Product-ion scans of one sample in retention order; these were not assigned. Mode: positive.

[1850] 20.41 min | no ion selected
mz;norm. int.
884.1670;192
867.5045;125
856.0009;134
846.0000;88
842.3333;56
835.0003;89
832.4167;279
829.5833;102
820.4760;247
819.5833;105
818.7697;479
817.7544;176
816.7381;426
809.9123;385
807.0020;302
802.5844;247
801.7585;130
773.1673;221
764.7614;95
716.5016;220
693.4363;440
692.4537;1000
647.5009;231
639.5000;91
635.2516;197
628.5833;140
623.1681;165
613.5873;68

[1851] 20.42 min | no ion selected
mz;norm. int.
851.5842;97
844.7500;100
836.8333;115
835.4180;266
834.6326;260
832.5507;236
818.8307;306
817.6951;144
814.6700;134
808.1667;96
807.4167;95
793.8371;266
791.6673;117
790.5073;125
787.8354;167
774.6741;107
773.4175;153
763.5008;265
750.6667;146
747.4167;245
706.5006;232
697.0969;130
692.6091;1000
676.1667;86
643.2545;122
642.1685;538
638.1667;486
629.5836;302

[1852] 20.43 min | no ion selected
mz;norm. int.
887.7646;69
885.5064;73
876.6667;45
867.7572;71
847.8333;232
843.9199;151
831.5035;67
822.2555;126
817.7396;130
816.6097;395
806.6706;288
766.8333;74
761.5398;144
750.4167;58
734.7011;110
711.3101;80
705.5000;74
693.5342;401
692.5496;1000
691.6147;272
685.3346;76
678.2500;122
639.4167;160
637.7500;61
634.5000;59
628.0886;47
613.3333;140
607.5000;51

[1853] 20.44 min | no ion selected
mz;norm. int.
889.0841;104
861.5095;305
841.5833;97
839.9741;194
837.4442;175
832.8499;119
818.7112;213
817.6553;371
816.7219;671
806.9183;171
804.5839;97
793.5844;122
791.9188;278
789.5833;289
766.8361;164
751.5002;214
734.8405;432
733.5223;185
693.5754;1000
692.7265;371
678.6418;148
676.3333;616
667.1667;147
662.3333;99
647.4167;148
635.0833;144
629.5000;144
608.4167;218

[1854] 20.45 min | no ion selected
mz;norm. int.
896.5022;484
862.9172;201
833.6667;440
821.7512;244
820.7501;1000
819.7770;290
817.6805;731
816.9167;230
810.4182;163
804.6865;926
795.5018;177
791.7500;261
767.9376;170
738.2589;372
705.1701;591
692.5208;807
691.5507;707
678.5833;162
672.5000;392
671.2500;273
649.4183;192
639.4167;320
635.6667;175
627.2600;808
625.3386;165
623.6667;168
622.2513;427
608.3333;188

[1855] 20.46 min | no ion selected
mz;norm. int.
851.2505;771
844.5118;249
836.8336;213
835.3651;193
834.7184;635
821.0201;593
817.3333;195
816.5775;1000
814.3333;221
807.5566;820
792.5833;766
779.2504;857
775.5005;371
766.7513;772
761.3343;439
734.5000;321
721.2568;406
716.0038;772
711.0002;283
693.9169;343
692.5408;467
685.5002;377
677.1679;331
671.3333;228
639.4173;442
635.0864;243
634.3400;783
633.3361;643

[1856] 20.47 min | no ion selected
mz;norm. int.
834.5641;467
833.6677;416
832.5833;142
821.2513;433
820.6669;324
820.0000;180
817.4539;201
816.6069;658
813.6667;270
812.6667;89
807.4171;1000
806.3333;449
804.7029;697
804.0362;91
795.9184;376
778.2539;443
750.4167;224
745.3816;351
736.0000;165
734.8333;107
727.5833;149
721.8146;363
719.3555;157
711.5869;320
693.6281;132
692.7142;702
631.4167;79
627.5626;279

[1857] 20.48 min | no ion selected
mz;norm. int.
861.3341;189
834.5209;205
832.8173;558
829.5000;417
823.8333;610
820.4188;103
819.5370;1000
817.5833;148
817.0233;426
809.5833;153
808.3837;401
807.5127;388
805.6678;128
791.3336;697
790.6667;234
760.2500;88
750.8333;317
732.7518;77
721.1673;455
717.4173;855
716.1667;97
712.4167;317
707.1680;186
694.1667;587
693.4191;597
692.5161;394
672.2500;455
629.4193;455

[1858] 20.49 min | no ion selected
mz;norm. int.
849.5833;176
839.0000;194
836.0861;260
832.5881;94
820.5000;157
819.6774;244
818.5833;198
816.4559;519
809.9644;122
806.8790;224
804.4601;458
795.3333;173
773.8333;116
750.3015;381
749.3371;337
743.2500;130
738.5833;184
735.5833;288
734.5833;129
717.0840;106
715.4257;118
710.5000;182
707.2248;333
693.5131;1000
692.7595;933
678.3336;124
645.0015;221
639.3018;104

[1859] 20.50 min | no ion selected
mz;norm. int.
847.6667;56
836.6682;125
832.7571;64
819.4181;49
818.8627;103
816.6780;221
806.9167;66
805.4572;177
799.4167;54
791.5833;45
778.4213;159
776.0000;48
774.1667;121
770.2518;162
767.7500;43
740.0000;62
737.6777;87
735.5000;95
723.2500;104
695.5000;89
693.3976;184
692.4850;1000
674.8798;47
661.2500;126
645.5836;138
633.3380;63
628.3333;55
626.2142;259

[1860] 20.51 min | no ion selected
mz;norm. int.
886.1667;191
876.1688;257
846.8333;199
835.0234;270
832.6749;215
822.9167;127
820.9509;615
819.7633;120
818.7520;259
816.6407;354
807.7579;597
806.4202;295
805.5833;89
800.9203;80
795.5833;169
791.1672;465
761.4182;190
752.2500;187
749.5723;171
727.6667;94
718.3333;240
716.1667;67
694.6097;67
693.4584;1000
692.6858;825
661.1667;251
659.1829;264
627.2919;341

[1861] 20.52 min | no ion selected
mz;norm. int.
859.1667;120
833.9167;156
832.6667;100
831.5504;139
827.8353;244
818.8986;205
817.9167;115
816.9695;452
816.4277;505
814.6827;153
808.8333;121
806.9199;188
806.4171;296
799.7500;163
743.2538;115
707.7506;310
692.5566;1000
687.2500;266
671.0002;313
665.2500;131
653.0833;500
643.1674;167
635.1667;136
634.3333;133
633.2531;161
632.4167;141
623.5833;162
621.4167;249

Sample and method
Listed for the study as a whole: Homo sapiens, Mus musculus
MS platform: TSQ Altis
Sample: material: Brain; chromatography: None (Direct infusion)
Dataset: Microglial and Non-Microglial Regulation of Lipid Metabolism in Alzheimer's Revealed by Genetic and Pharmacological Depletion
